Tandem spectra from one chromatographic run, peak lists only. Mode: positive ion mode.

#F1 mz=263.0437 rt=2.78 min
mzs = [245.133, 217.264, 203.240, 175.086, 227.015, 125.119, 205.152, 161.036, 189.006, 137.020, 207.928, 244.139, 135.054, 173.044, 149.114, 221.202, 116.113, 160.012, 235.252]
intensities = [100, 17, 14, 13, 13, 11, 10, 10, 10, 9, 9, 8, 7, 6, 6, 6, 5, 5, 5]

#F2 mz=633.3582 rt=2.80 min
mzs = [615.171, 627.066, 265.233, 606.415, 611.334, 623.958, 293.276, 577.253, 589.933, 624.861, 341.203, 543.577, 467.345, 604.040, 559.816, 571.081, 616.105, 492.125, 295.252, 347.309, 630.200, 579.813]
intensities = [100, 71, 53, 52, 46, 44, 41, 35, 33, 33, 28, 26, 24, 24, 24, 23, 20, 18, 18, 16, 15, 15]

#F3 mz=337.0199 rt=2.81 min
mzs = [239.073, 163.036, 83.048, 318.283, 319.338, 255.005, 159.101, 295.176, 291.137, 263.313, 174.978, 227.130, 95.080, 208.166, 189.166, 166.997, 299.988, 141.011, 304.992, 307.106, 149.133, 201.182]
intensities = [100, 93, 70, 67, 50, 47, 27, 22, 19, 19, 17, 17, 16, 16, 13, 13, 13, 13, 13, 12, 12, 11]

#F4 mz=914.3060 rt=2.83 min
mzs = [895.624, 896.529, 897.444, 905.086, 870.076, 822.627, 852.776, 366.452, 899.862, 851.576, 419.240, 888.464, 865.119, 825.087, 827.361, 767.550, 785.271, 525.513, 878.380, 770.722, 798.788, 687.207]
intensities = [100, 95, 73, 58, 42, 39, 31, 24, 23, 20, 19, 19, 19, 18, 18, 17, 17, 16, 15, 15, 15, 14]

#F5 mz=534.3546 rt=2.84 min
mzs = [377.173, 433.235, 376.170, 432.232, 114.090, 489.297, 375.166, 228.156, 321.109, 320.106]
intensities = [100, 84, 82, 34, 33, 28, 16, 6, 5, 4]

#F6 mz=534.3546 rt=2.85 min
mzs = [489.328, 433.253, 488.398, 432.290, 517.360, 528.053, 516.234]
intensities = [100, 18, 15, 8, 5, 4, 4]

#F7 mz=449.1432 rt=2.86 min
mzs = [393.081, 337.019, 449.143, 260.988]
intensities = [100, 56, 12, 8]

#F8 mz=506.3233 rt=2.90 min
mzs = [377.173, 114.090, 108.043, 376.169, 460.667, 369.740, 433.235, 321.111, 228.156, 371.741, 189.878, 470.664, 109.046, 341.238, 171.868, 375.166, 320.109, 413.040, 115.093, 381.735, 432.227, 181.876]
intensities = [100, 89, 59, 55, 28, 25, 22, 18, 17, 16, 13, 13, 13, 10, 9, 9, 8, 7, 7, 7, 6, 6]

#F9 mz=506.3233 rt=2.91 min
mzs = [488.229, 489.396, 496.828, 500.079, 432.249, 478.222, 460.497, 443.199, 387.017, 451.156, 406.283, 425.007, 313.185, 107.959, 355.321, 468.059, 462.390, 434.723, 450.114, 416.102, 438.386, 497.494]
intensities = [100, 86, 77, 50, 33, 32, 19, 18, 17, 17, 17, 16, 16, 15, 14, 13, 12, 12, 11, 10, 9, 9]

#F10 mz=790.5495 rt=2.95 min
mzs = [605.682, 773.227, 745.549, 781.776, 773.905]
intensities = [100, 22, 8, 6, 5]

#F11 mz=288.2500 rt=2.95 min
mzs = [106.085, 227.197, 288.249, 270.239]
intensities = [100, 40, 17, 5]

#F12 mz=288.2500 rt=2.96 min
mzs = [106.062, 227.161, 270.188]
intensities = [100, 41, 16]

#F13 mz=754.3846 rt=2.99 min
mzs = [737.550, 268.066, 736.552, 617.669, 719.458, 735.702, 392.336, 629.252, 613.601, 364.325, 620.788, 716.849, 722.692, 738.683, 727.165, 594.281, 476.340, 645.449, 448.387, 630.521, 745.489, 493.562]
intensities = [100, 96, 75, 27, 25, 23, 19, 18, 18, 9, 9, 9, 8, 8, 8, 8, 8, 7, 6, 6, 6, 6]

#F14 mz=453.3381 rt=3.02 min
mzs = [453.337, 435.327, 322.245, 209.162, 340.255, 114.090, 228.156]
intensities = [100, 90, 23, 7, 6, 5, 5]

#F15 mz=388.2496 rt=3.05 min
mzs = [133.084, 177.110, 371.223, 327.197]
intensities = [100, 26, 20, 4]

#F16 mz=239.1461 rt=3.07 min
mzs = [133.084, 239.146, 177.110, 151.094, 195.120]
intensities = [100, 38, 13, 9, 8]

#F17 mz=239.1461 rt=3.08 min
mzs = [133.002, 177.069, 221.083, 89.065, 151.112, 195.072]
intensities = [100, 36, 20, 19, 11, 8]

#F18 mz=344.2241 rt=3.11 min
mzs = [133.084, 327.197, 177.110, 327.035, 283.171, 239.145]
intensities = [100, 35, 24, 12, 6, 5]

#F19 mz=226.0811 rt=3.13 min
mzs = [194.112, 167.152, 113.069, 144.100, 140.030, 167.079, 160.032, 180.171, 209.101, 207.146]
intensities = [100, 43, 38, 28, 23, 15, 6, 5, 4, 4]

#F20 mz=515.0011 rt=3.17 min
mzs = [186.993, 268.995, 104.991]
intensities = [100, 54, 37]

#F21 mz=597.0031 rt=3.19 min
mzs = [186.993, 268.994, 104.991]
intensities = [100, 89, 33]

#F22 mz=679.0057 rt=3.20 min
mzs = [186.993, 268.995, 104.991]
intensities = [100, 68, 36]

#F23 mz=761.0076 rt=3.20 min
mzs = [268.995, 186.993, 104.991]
intensities = [100, 38, 11]

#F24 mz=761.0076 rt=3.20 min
mzs = [596.980, 679.001, 515.036, 432.963]
intensities = [100, 45, 16, 7]

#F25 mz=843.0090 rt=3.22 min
mzs = [678.967, 760.984, 514.951, 596.929]
intensities = [100, 37, 31, 9]

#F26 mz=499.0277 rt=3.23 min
mzs = [186.993, 104.991, 268.995, 171.019, 253.021]
intensities = [100, 54, 31, 19, 15]

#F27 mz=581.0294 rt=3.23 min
mzs = [186.993, 268.995, 104.991, 253.021, 171.019]
intensities = [100, 73, 38, 17, 8]

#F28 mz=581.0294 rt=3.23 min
mzs = [499.039, 432.962, 416.977, 498.354, 536.966]
intensities = [100, 66, 46, 6, 4]

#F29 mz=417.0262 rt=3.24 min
mzs = [186.993, 104.991, 171.019, 268.995]
intensities = [100, 88, 19, 8]

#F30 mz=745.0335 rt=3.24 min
mzs = [186.993, 268.995, 104.991, 128.952, 253.021, 171.019]
intensities = [100, 83, 42, 11, 10, 6]

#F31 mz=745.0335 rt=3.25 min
mzs = [581.034, 662.960, 596.926, 700.977, 706.386, 515.178, 499.065, 712.884, 727.203, 433.058]
intensities = [100, 78, 60, 15, 10, 10, 8, 5, 5, 4]

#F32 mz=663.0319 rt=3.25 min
mzs = [268.994, 186.993, 104.991, 253.021, 128.951, 252.941, 171.020, 608.543, 551.314, 596.965, 292.955]
intensities = [100, 50, 16, 16, 9, 7, 5, 4, 4, 4, 4]

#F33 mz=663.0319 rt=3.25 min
mzs = [581.014, 515.081, 499.031, 618.999, 498.260, 624.857, 632.871, 564.991, 607.441, 514.415, 599.015, 640.675, 647.071, 603.241, 645.578]
intensities = [100, 98, 95, 17, 10, 8, 8, 7, 7, 6, 6, 5, 5, 4, 4]

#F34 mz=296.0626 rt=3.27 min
mzs = [104.106, 236.989, 296.062, 214.003]
intensities = [100, 74, 67, 10]

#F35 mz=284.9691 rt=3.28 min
mzs = [120.965, 104.991, 202.967, 94.928, 222.968]
intensities = [100, 33, 17, 4, 4]

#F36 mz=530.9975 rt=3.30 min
mzs = [486.992, 448.919, 472.907, 366.940, 499.374, 500.119, 433.034, 469.306, 512.328]
intensities = [100, 34, 24, 16, 7, 6, 4, 4, 4]

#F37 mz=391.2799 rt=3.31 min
mzs = [279.105, 148.949, 113.057, 261.038, 166.958, 309.012, 347.107]
intensities = [100, 80, 30, 26, 21, 10, 5]

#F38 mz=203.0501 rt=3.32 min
mzs = [161.982, 186.166, 143.056, 185.107, 143.969, 105.053, 157.172, 147.052, 142.106, 130.116, 150.143, 121.013]
intensities = [100, 42, 28, 21, 19, 13, 12, 8, 8, 7, 6, 6]

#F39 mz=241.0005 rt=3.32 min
mzs = [104.991, 109.100, 95.085, 135.115, 205.191, 223.167, 123.115, 160.900, 149.130, 121.100, 94.988, 120.926]
intensities = [100, 61, 47, 47, 47, 45, 42, 38, 36, 32, 23, 21]

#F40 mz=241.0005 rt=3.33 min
mzs = [223.194, 159.014, 205.148, 227.008, 208.989, 181.130, 196.983, 77.108, 195.177, 198.135, 135.125, 139.026, 223.900]
intensities = [100, 28, 20, 19, 16, 15, 9, 9, 7, 5, 5, 4, 4]

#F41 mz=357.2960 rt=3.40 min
mzs = [115.037, 287.003, 165.985, 144.925, 285.005, 229.977, 286.007, 128.951, 123.051, 268.987, 228.034, 288.007, 243.091, 206.052, 339.074, 129.053, 164.914]
intensities = [100, 64, 18, 16, 12, 11, 9, 9, 9, 9, 7, 7, 6, 5, 5, 5, 4]

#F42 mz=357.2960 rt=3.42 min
mzs = [245.132, 115.015, 133.061, 227.209, 339.157, 113.131, 340.223, 341.074, 269.014]
intensities = [100, 26, 15, 11, 7, 7, 5, 5, 4]

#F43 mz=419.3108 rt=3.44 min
mzs = [275.155, 293.204, 127.087, 360.021, 401.202, 148.985, 401.971, 402.667]
intensities = [100, 46, 39, 16, 14, 9, 7, 4]

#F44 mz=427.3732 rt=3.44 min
mzs = [136.060, 111.043, 129.053, 101.058, 348.066, 177.030]
intensities = [100, 37, 22, 19, 14, 5]

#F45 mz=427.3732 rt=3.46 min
mzs = [269.129, 287.126, 297.969, 128.933, 135.964, 348.031]
intensities = [100, 24, 16, 13, 13, 6]

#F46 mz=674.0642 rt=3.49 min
mzs = [277.008, 323.015, 369.000, 222.933, 279.024, 219.974, 249.013, 322.981, 305.969, 162.990, 295.018, 324.003, 251.029, 192.964, 235.982, 245.056, 370.008, 266.987, 142.030, 306.976]
intensities = [100, 94, 27, 21, 17, 13, 12, 11, 11, 11, 11, 10, 9, 8, 6, 5, 5, 4, 4, 4]

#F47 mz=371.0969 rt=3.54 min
mzs = [355.065, 285.006, 129.053, 266.996, 111.043, 133.084, 101.058, 195.033]
intensities = [100, 78, 22, 15, 15, 8, 6, 4]

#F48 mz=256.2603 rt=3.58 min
mzs = [238.217, 239.145, 221.142, 211.983, 211.055, 186.102, 213.040, 199.109, 159.176, 136.096, 182.192, 168.106, 225.239, 181.056, 178.118, 97.096]
intensities = [100, 67, 14, 13, 13, 10, 9, 8, 7, 6, 6, 5, 5, 5, 5, 4]

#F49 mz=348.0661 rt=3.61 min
mzs = [136.060, 348.065]
intensities = [100, 12]

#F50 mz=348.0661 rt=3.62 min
mzs = [135.998, 214.010, 229.204, 288.829, 330.146, 331.150]
intensities = [100, 11, 11, 7, 7, 4]

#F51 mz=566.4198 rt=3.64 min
mzs = [566.420, 548.410, 435.327, 322.245, 453.338, 209.162]
intensities = [100, 56, 10, 6, 5, 4]

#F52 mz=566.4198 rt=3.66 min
mzs = [548.448, 549.433, 435.352, 322.190]
intensities = [100, 26, 19, 4]

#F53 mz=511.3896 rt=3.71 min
mzs = [453.337, 435.327, 322.244, 209.162, 340.255, 114.090]
intensities = [100, 94, 21, 8, 6, 4]

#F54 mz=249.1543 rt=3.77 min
mzs = [249.154, 136.071, 161.094, 207.123, 118.077, 207.084]
intensities = [100, 32, 9, 5, 4, 3]

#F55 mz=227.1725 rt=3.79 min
mzs = [227.172, 210.165, 210.146, 114.090, 168.961, 115.093, 182.000, 186.003, 210.106, 128.068, 139.998, 168.071, 128.025, 95.083, 192.141]
intensities = [100, 29, 23, 21, 19, 15, 15, 11, 9, 6, 5, 5, 5, 4, 4]

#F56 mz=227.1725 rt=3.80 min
mzs = [114.056, 115.114, 210.097, 211.069]
intensities = [100, 95, 65, 8]

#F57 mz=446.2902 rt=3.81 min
mzs = [103.074, 133.084, 147.100, 405.785, 177.110, 356.896, 316.853, 429.264, 415.780, 138.991]
intensities = [100, 95, 44, 22, 20, 14, 12, 5, 5, 4]

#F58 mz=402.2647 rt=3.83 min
mzs = [103.074, 133.084, 147.100, 320.850, 229.920, 177.109, 249.058, 210.047, 100.111, 176.064, 214.004, 254.078, 164.919, 128.952]
intensities = [100, 59, 28, 19, 11, 10, 10, 5, 5, 5, 5, 4, 4, 4]

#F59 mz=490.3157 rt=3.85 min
mzs = [103.074, 133.084, 147.100, 100.111, 177.109, 316.853, 409.782, 318.853, 210.046, 128.952]
intensities = [100, 89, 42, 22, 18, 17, 15, 7, 6, 4]

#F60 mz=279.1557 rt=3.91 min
mzs = [205.053, 261.215, 149.012, 167.012, 219.032, 221.168, 243.196, 262.186]
intensities = [100, 33, 16, 9, 8, 6, 5, 5]

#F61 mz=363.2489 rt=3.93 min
mzs = [322.849, 149.021, 271.962, 332.843, 210.048, 231.917, 176.064, 198.030, 274.092, 170.128, 150.063, 147.920, 240.777, 260.291, 102.077, 107.965]
intensities = [100, 61, 29, 26, 21, 11, 7, 7, 7, 7, 6, 6, 6, 5, 5, 5]

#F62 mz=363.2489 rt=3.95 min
mzs = [247.029, 265.149, 149.031, 345.090, 346.172]
intensities = [100, 30, 23, 12, 7]

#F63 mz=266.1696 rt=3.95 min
mzs = [266.169, 224.976, 223.975, 207.029, 225.040, 122.070, 123.073, 152.105, 100.074]
intensities = [100, 17, 7, 5, 3, 2, 2, 2, 1]

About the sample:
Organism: Homo sapiens
Acquired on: LTQ Orbitrap Velos
Strain: Calu-3
Extract: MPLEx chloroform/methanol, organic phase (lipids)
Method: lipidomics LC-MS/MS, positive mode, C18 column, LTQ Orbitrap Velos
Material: cultured lung cells, lipid extract
Treatment: pandemic H1N1 influenza virus (Cal04)
Time: 7 h
Project: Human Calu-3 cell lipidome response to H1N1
